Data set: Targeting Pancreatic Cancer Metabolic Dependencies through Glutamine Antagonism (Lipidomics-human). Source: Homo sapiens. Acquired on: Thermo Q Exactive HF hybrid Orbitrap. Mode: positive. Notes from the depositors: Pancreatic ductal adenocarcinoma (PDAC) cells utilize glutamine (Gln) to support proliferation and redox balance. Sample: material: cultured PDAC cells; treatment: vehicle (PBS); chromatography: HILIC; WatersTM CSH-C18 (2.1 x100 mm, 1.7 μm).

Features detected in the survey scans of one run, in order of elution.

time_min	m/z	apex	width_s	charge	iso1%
9.86	203.276	2.4e4	12	-	-
9.86	192.978	2.0e4	15	-	-
9.86	150.078	2.0e4	23	-	-
9.88	172.121	1.6e5	14	2	18
9.88	188.035	5.7e4	11	-	-
9.88	244.165	2.2e4	16	-	-
9.93	339.086	8.7e4	10	-	-
9.93	301.113	8.0e4	11	-	-
9.93	303.110	6.7e4	11	-	-
9.93	337.089	6.6e4	10	-	-
9.93	341.084	4.9e4	11	-	-
9.93	175.108	4.5e4	15	-	-
9.93	305.108	3.4e4	10	-	-
9.93	74.024	2.1e4	11	-	-
9.95	172.067	3.3e4	14	-	-
9.95	343.082	2.0e4	10	-	-
9.98	85.029	5.5e4	29	-	-
9.98	284.196	3.8e4	53	-	-
9.98	322.106	2.8e4	18	-	-
9.98	201.016	2.4e4	26	-	-
9.98	140.002	2.1e4	18	-	-
10.00	160.108	1.0e5	17	-	-
10.00	127.039	2.0e4	26	-	-
10.03	182.948	1.1e5	10	-	-
10.03	180.951	1.0e5	12	-	-
10.03	224.113	4.4e4	15	-	-
10.05	180.087	3.3e4	28	-	-
10.05	214.974	2.4e4	8	-	-
10.05	184.946	2.3e4	10	-	-
10.07	121.466	2.5e4	14	-	-
10.09	212.039	7.3e4	16	-	-
10.09	362.101	2.7e4	13	-	-
10.09	73.077	2.6e4	64	-	-
10.12	80.949	5.5e4	27	-	-
10.12	199.075	2.7e4	15	-	-
10.12	109.081	2.1e4	10	-	-
10.14	170.093	1.5e5	25	1	6
10.14	77.763	2.4e4	12	-	-
10.14	198.097	2.0e4	15	-	-
10.16	247.079	6.4e4	17	-	-
10.16	144.150	2.1e4	20	-	-
10.18	100.076	1.2e5	17	-	-
10.18	216.940	2.8e4	23	-	-
10.18	199.181	2.8e4	30	-	-
10.18	384.150	2.7e4	13	-	-
10.18	300.165	2.5e4	11	-	-
10.21	207.087	1.5e5	10	-	-
10.21	242.123	3.8e4	12	-	-
10.21	194.010	3.2e4	15	-	-
10.21	121.510	2.5e4	15	-	-
10.21	87.045	2.3e4	15	-	-
10.23	207.098	4.8e4	11	-	-
10.23	209.988	3.7e4	17	-	-
10.23	286.114	3.1e4	18	-	-
10.23	338.050	3.1e4	11	-	-
10.23	171.065	2.9e4	11	-	-
10.23	713.065	2.4e4	10	-	-
10.23	715.063	2.4e4	10	-	-
10.23	154.980	2.1e4	14	-	-
10.26	380.112	1.2e5	12	1	14
10.26	174.995	8.3e4	17	-	-
10.26	141.007	8.1e4	27	1	11
10.26	168.961	5.8e4	15	-	-
10.26	117.955	5.7e4	17	-	-
10.26	173.916	4.7e4	20	-	-
10.26	168.077	4.7e4	10	-	-
10.26	111.044	4.6e4	12	-	-
10.26	170.958	3.2e4	17	-	-
10.26	211.985	3.1e4	11	-	-
10.26	152.983	2.8e4	14	-	-
10.26	177.044	2.7e4	9	-	-
10.26	196.007	2.4e4	17	-	-
10.26	340.047	2.3e4	11	-	-
10.26	252.904	2.3e4	17	-	-
10.26	165.076	2.3e4	12	-	-
10.26	304.086	2.2e4	8	-	-
10.26	711.068	2.1e4	11	-	-
10.26	287.060	2.0e4	10	-	-
10.26	176.992	2.0e4	17	-	-
10.28	182.033	1.3e5	26	1	10
10.28	274.092	1.2e5	18	1	9
10.28	224.212	1.2e5	45	-	-
10.28	183.087	1.0e5	10	-	-
10.28	147.022	6.4e4	14	-	-
10.28	214.943	4.2e4	19	-	-
10.28	129.055	3.1e4	10	-	-
10.28	266.884	2.8e4	17	-	-
10.28	268.881	2.7e4	18	-	-
10.28	83.050	2.1e4	14	-	-
10.30	310.113	1.4e5	12	1	11
10.30	292.102	6.2e4	14	-	-
10.30	132.066	5.4e4	14	-	-
10.30	175.913	2.9e4	20	-	-
10.30	250.906	2.5e4	15	-	-
10.32	114.055	5.8e4	15	-	-
10.32	332.095	2.6e4	14	-	-
10.32	77.764	2.0e4	14	-	-
10.35	349.117	1.2e5	31	1	10
10.35	85.077	6.5e4	73	-	-
10.41	212.041	5.5e4	9	-	-
10.41	666.131	4.1e4	17	1	25
10.41	214.974	3.6e4	13	-	-
10.41	90.056	3.1e4	13	-	-
10.43	333.569	5.0e4	14	-	-
10.43	247.140	3.1e4	13	-	-
10.43	184.946	2.6e4	10	-	-
10.43	194.097	2.5e4	66	-	-
10.43	213.016	2.0e4	13	-	-
10.46	180.951	1.3e5	17	-	-
10.46	182.948	1.1e5	14	-	-
10.50	162.929	2.5e4	5	-	-
10.50	123.066	2.1e4	12	-	-
10.50	333.015	2.1e4	13	-	-
10.50	157.029	2.0e4	30	-	-
10.52	110.060	2.9e4	96	-	-
10.54	82.014	1.3e5	24	-	-
10.54	116.002	5.8e4	29	-	-
10.54	236.150	5.5e4	20	-	-
10.54	284.196	5.3e4	39	-	-
10.54	162.929	4.2e4	11	-	-
10.54	212.986	3.5e4	20	-	-
10.54	304.937	2.0e4	16	-	-
10.57	197.009	9.2e4	19	-	-
10.57	128.954	8.0e4	15	-	-
10.57	155.982	7.9e4	16	-	-
10.57	100.025	4.6e4	29	-	-
10.57	122.105	3.0e4	15	-	-
10.57	123.065	2.4e4	29	-	-
10.57	139.047	2.1e4	25	-	-
10.59	96.958	7.3e4	17	-	-
10.59	130.933	5.4e4	19	-	-
10.59	122.007	3.9e4	19	-	-
10.61	301.113	1.0e5	16	-	-
10.61	171.960	9.6e4	19	-	-
10.61	137.984	6.7e4	17	-	-
10.61	207.098	6.3e4	15	-	-
10.61	195.975	3.5e4	16	-	-
10.61	343.082	2.6e4	15	-	-
10.63	339.086	9.1e4	17	-	-
10.63	303.110	7.5e4	19	1	12
10.63	337.089	7.0e4	17	1	14
10.63	341.084	5.4e4	17	-	-
10.68	122.057	4.1e4	15	-	-
10.68	123.016	2.5e4	28	-	-
10.68	138.988	2.2e4	28	-	-
10.70	140.002	3.0e4	9	-	-
10.72	245.053	3.3e4	17	-	-
10.75	113.108	1.6e5	24	-	-
10.75	82.014	1.1e5	9	-	-
10.75	125.000	9.9e4	5	-	-
10.75	263.073	6.8e4	14	-	-
10.75	239.031	2.7e4	27	-	-
10.75	174.087	2.3e4	32	-	-
10.75	244.079	2.1e4	11	-	-
10.77	219.134	8.6e4	11	-	-
10.77	204.056	3.2e4	15	-	-
10.79	121.510	1.3e5	13	-	-
10.79	121.466	1.3e5	12	-	-
10.79	211.144	1.2e5	28	-	-
10.79	77.729	7.4e4	15	-	-
10.79	240.065	5.4e4	7	-	-
10.79	198.005	4.0e4	18	-	-
10.79	375.198	3.1e4	11	-	-
10.79	546.181	3.1e4	15	-	-
10.81	77.763	1.3e5	7	-	-
10.81	77.742	1.2e5	7	-	-
10.81	284.079	9.9e4	24	-	-
10.81	102.074	9.8e4	14	-	-
10.81	74.072	8.3e4	14	-	-
10.81	251.124	8.0e4	16	-	-
10.81	280.178	6.8e4	11	-	-
10.81	259.019	5.8e4	11	-	-
10.81	121.532	5.6e4	13	-	-
10.81	121.497	4.2e4	15	-	-
10.81	130.142	3.8e4	11	-	-
10.81	121.530	3.1e4	14	-	-
10.81	77.746	3.0e4	10	-	-
10.81	77.745	2.8e4	19	-	-
10.81	121.502	2.8e4	19	-	-
10.81	163.988	2.5e4	24	-	-
10.81	77.737	2.4e4	26	-	-
10.81	224.088	2.1e4	9	-	-
10.84	396.128	1.7e5	11	-	-
10.84	196.039	1.7e5	18	-	-
10.84	98.984	1.6e5	9	-	-
10.84	142.047	1.6e5	11	-	-
10.84	180.062	1.6e5	14	-	-
10.84	351.068	1.5e5	22	-	-
10.84	77.775	1.3e5	10	-	-
10.84	399.137	9.9e4	9	-	-
10.84	336.097	9.8e4	19	-	-
10.84	97.077	9.6e4	27	-	-
10.84	77.731	8.6e4	7	-	-
10.84	262.103	7.6e4	9	-	-
10.84	380.151	6.5e4	9	-	-
10.84	278.575	5.9e4	13	-	-
10.84	77.769	5.9e4	9	-	-
10.84	121.500	5.7e4	17	-	-
10.84	171.168	5.7e4	25	-	-
10.84	189.018	4.7e4	11	-	-
10.84	170.058	4.7e4	14	-	-
10.84	158.154	4.1e4	18	-	-
10.84	77.761	4.1e4	14	-	-
10.84	283.075	4.0e4	9	-	-
10.84	384.065	3.8e4	11	-	-
10.84	418.110	3.6e4	11	-	-
10.84	391.283	3.6e4	26	-	-
10.84	210.566	3.0e4	6	-	-
10.84	198.043	3.0e4	14	-	-
10.84	77.757	2.9e4	19	-	-
10.84	357.083	2.9e4	10	-	-
10.84	77.798	2.6e4	22	-	-
10.84	274.070	2.3e4	9	-	-
10.86	164.029	1.7e5	18	-	-
10.86	428.036	1.5e5	17	-	-
10.86	537.193	1.4e5	9	-	-
10.86	121.063	1.3e5	10	3	19
10.86	121.488	1.1e5	10	-	-
10.86	330.139	1.1e5	17	1	19
10.86	283.110	1.1e5	10	-	-
10.86	77.764	1.0e5	14	-	-
10.86	491.179	1.0e5	11	-	-
10.86	214.067	9.3e4	13	-	-
10.86	77.740	9.2e4	13	-	-
10.86	259.187	9.0e4	8	-	-
10.86	277.083	8.4e4	9	-	-
10.86	686.097	8.4e4	13	-	-
10.86	257.128	7.4e4	11	-	-
10.86	257.206	7.2e4	10	-	-
10.86	121.487	7.0e4	10	-	-
10.86	124.073	6.6e4	13	-	-
10.86	415.115	6.1e4	11	-	-
10.86	98.060	5.8e4	11	-	-
10.86	77.762	5.7e4	10	-	-
10.86	121.463	5.4e4	10	-	-
10.86	121.508	5.3e4	6	-	-
10.86	430.037	4.9e4	11	-	-
10.86	77.719	4.7e4	13	-	-
10.86	77.740	4.7e4	10	-	-
10.86	240.099	4.6e4	11	-	-
10.86	515.211	4.6e4	8	-	-
10.86	440.060	4.6e4	10	-	-
10.86	183.061	4.5e4	13	-	-
10.86	385.153	4.4e4	10	-	-
10.86	580.122	4.4e4	8	-	-
10.86	77.768	3.9e4	15	-	-
10.86	121.520	3.9e4	13	-	-
10.86	345.077	3.2e4	14	-	-
10.86	77.728	2.8e4	21	-	-
10.86	160.181	2.4e4	8	-	-
10.86	147.169	2.2e4	30	-	-
10.86	77.734	2.0e4	19	-	-
10.88	86.061	1.8e5	17	-	-
10.88	230.044	1.2e5	15	-	-
10.88	239.149	1.0e5	17	-	-
10.88	121.533	9.8e4	17	-	-
10.88	212.039	9.5e4	17	-	-
10.88	240.065	9.1e4	8	-	-
10.88	299.052	8.3e4	14	-	-
10.88	77.774	8.1e4	7	-	-
10.88	121.442	6.9e4	6	-	-
10.88	199.039	6.4e4	15	-	-
10.88	77.739	5.3e4	15	-	-
10.88	130.142	5.1e4	32	-	-
10.88	121.422	4.8e4	13	-	-
10.88	269.094	4.8e4	11	-	-
10.88	77.718	4.8e4	15	-	-
10.88	77.751	4.6e4	8	-	-
10.88	485.778	4.6e4	14	-	-
10.88	411.064	4.5e4	6	-	-
10.88	71.074	4.3e4	14	-	-
10.88	121.506	4.2e4	15	-	-
10.88	77.758	4.1e4	18	-	-
10.88	480.085	4.1e4	9	-	-
10.88	421.131	4.0e4	11	-	-
10.88	469.197	3.9e4	10	-	-
10.88	121.460	3.8e4	17	-	-
10.88	121.485	3.2e4	17	-	-
10.88	103.052	3.1e4	9	-	-
10.88	77.786	3.0e4	18	-	-
10.88	77.772	3.0e4	17	-	-
10.88	90.526	2.9e4	19	-	-
10.88	161.092	2.9e4	25	-	-
10.88	71.073	2.8e4	11	-	-
10.88	296.057	2.6e4	18	-	-
10.88	77.728	2.5e4	23	-	-
10.92	121.489	1.3e5	15	-	-
10.92	77.730	1.3e5	7	-	-
10.92	121.445	1.1e5	11	-	-
10.92	485.958	1.1e5	15	-	-
10.92	524.056	9.8e4	16	-	-
10.92	166.065	8.1e4	34	-	-
10.92	389.178	7.0e4	8	-	-
10.92	405.208	6.8e4	17	-	-
10.92	77.770	6.7e4	11	-	-
10.92	213.179	5.9e4	37	-	-
10.92	486.135	5.7e4	17	-	-
10.92	121.522	5.2e4	8	-	-
10.92	257.131	4.4e4	9	-	-
10.92	121.422	3.5e4	14	-	-
10.92	121.494	3.3e4	17	-	-
10.92	77.760	3.3e4	21	-	-
10.92	178.979	3.1e4	10	-	-
10.92	77.758	3.0e4	21	-	-
10.92	86.958	2.7e4	15	-	-
10.92	215.982	2.5e4	11	-	-
10.92	75.057	2.3e4	30	-	-
10.92	280.263	2.3e4	15	-	-
10.92	216.033	2.0e4	13	-	-
10.94	252.144	1.4e5	105	-	-
10.94	131.717	1.1e5	13	-	-
10.94	343.164	9.1e4	10	-	-
10.94	155.013	6.8e4	17	-	-
10.94	77.719	5.4e4	12	-	-
10.94	131.718	5.3e4	7	-	-
10.94	485.786	5.1e4	10	-	-
10.94	121.468	5.0e4	13	-	-
10.94	77.753	4.4e4	17	-	-
10.94	104.127	3.7e4	7	-	-
10.94	321.105	3.2e4	15	-	-
10.94	121.492	2.9e4	18	-	-
10.94	467.136	2.9e4	16	-	-
10.94	93.474	2.9e4	11	-	-
10.94	332.670	2.8e4	17	-	-
10.94	77.707	2.7e4	18	-	-
10.94	121.555	2.5e4	23	-	-
10.96	77.730	1.1e5	16	-	-
10.96	77.776	1.0e5	12	-	-
10.96	121.443	8.9e4	15	-	-
10.96	247.166	8.7e4	25	-	-
10.96	182.024	6.3e4	87	-	-
10.96	132.437	6.2e4	9	-	-
10.96	214.099	4.9e4	13	-	-
10.96	140.997	4.9e4	17	-	-
10.96	80.050	4.3e4	11	-	-
10.96	145.985	3.7e4	23	-	-
10.96	115.051	3.5e4	20	-	-
10.96	184.060	3.5e4	8	-	-
10.96	77.747	2.5e4	22	-	-
10.96	105.045	2.4e4	29	-	-
10.96	307.026	2.2e4	27	-	-
10.98	77.742	1.4e5	10	-	-
10.98	72.056	7.2e4	11	-	-
10.98	87.079	6.7e4	13	-	-
10.98	77.767	5.9e4	13	-	-
10.98	77.744	5.9e4	9	-	-
10.98	121.470	5.7e4	8	-	-
10.98	77.766	5.1e4	15	-	-
10.98	77.774	4.3e4	18	-	-
10.98	121.514	4.2e4	15	-	-
10.98	77.770	4.0e4	17	-	-
10.98	77.779	3.9e4	17	-	-
10.98	121.516	3.4e4	10	-	-
10.98	130.086	2.6e4	26	-	-
10.98	136.022	2.2e4	13	-	-
10.98	384.548	2.2e4	19	-	-
11.00	121.512	1.6e5	7	-	-
11.00	77.764	1.2e5	12	-	-
11.00	121.489	9.2e4	11	-	-
11.00	121.445	8.0e4	10	-	-
11.00	131.746	6.8e4	16	-	-
11.00	132.409	6.8e4	11	-	-
11.00	121.535	3.8e4	8	-	-
11.00	131.071	3.3e4	11	-	-
11.00	121.523	3.0e4	8	-	-
11.00	344.227	2.5e4	8	-	-
11.02	129.092	1.5e5	14	-	-
11.02	90.071	1.2e5	12	-	-
11.02	124.059	8.1e4	8	-	-
11.02	154.059	4.5e4	13	-	-
11.02	136.048	4.4e4	14	-	-
11.02	77.753	3.9e4	8	-	-
11.02	359.239	2.5e4	20	-	-
11.02	340.153	2.5e4	9	-	-
11.02	227.175	2.3e4	16	-	-
11.02	121.505	2.0e4	8	-	-
11.05	90.040	1.1e5	9	-	-
11.05	203.172	3.4e4	13	-	-
11.05	301.113	2.3e4	15	-	-
11.05	339.344	2.2e4	20	-	-
11.05	268.045	2.2e4	13	-	-
11.07	130.063	7.3e4	12	-	-
11.07	235.080	5.6e4	41	-	-
11.07	169.028	4.1e4	13	-	-
11.07	236.072	3.6e4	46	-	-
11.07	244.060	3.5e4	11	-	-
11.07	234.021	3.0e4	9	-	-
11.07	124.956	2.9e4	85	-	-
11.07	240.142	2.1e4	11	-	-
11.09	194.078	1.1e5	13	-	-
11.09	252.077	3.3e4	11	-	-
11.09	107.061	3.0e4	13	-	-
11.09	242.098	2.9e4	8	-	-
11.09	91.053	2.7e4	11	-	-
11.09	93.059	2.4e4	15	-	-
11.09	198.084	2.3e4	9	-	-
11.09	142.086	2.1e4	24	-	-
11.11	210.055	1.7e5	13	-	-
11.11	75.101	3.9e4	89	-	-
11.11	209.021	3.6e4	12	-	-
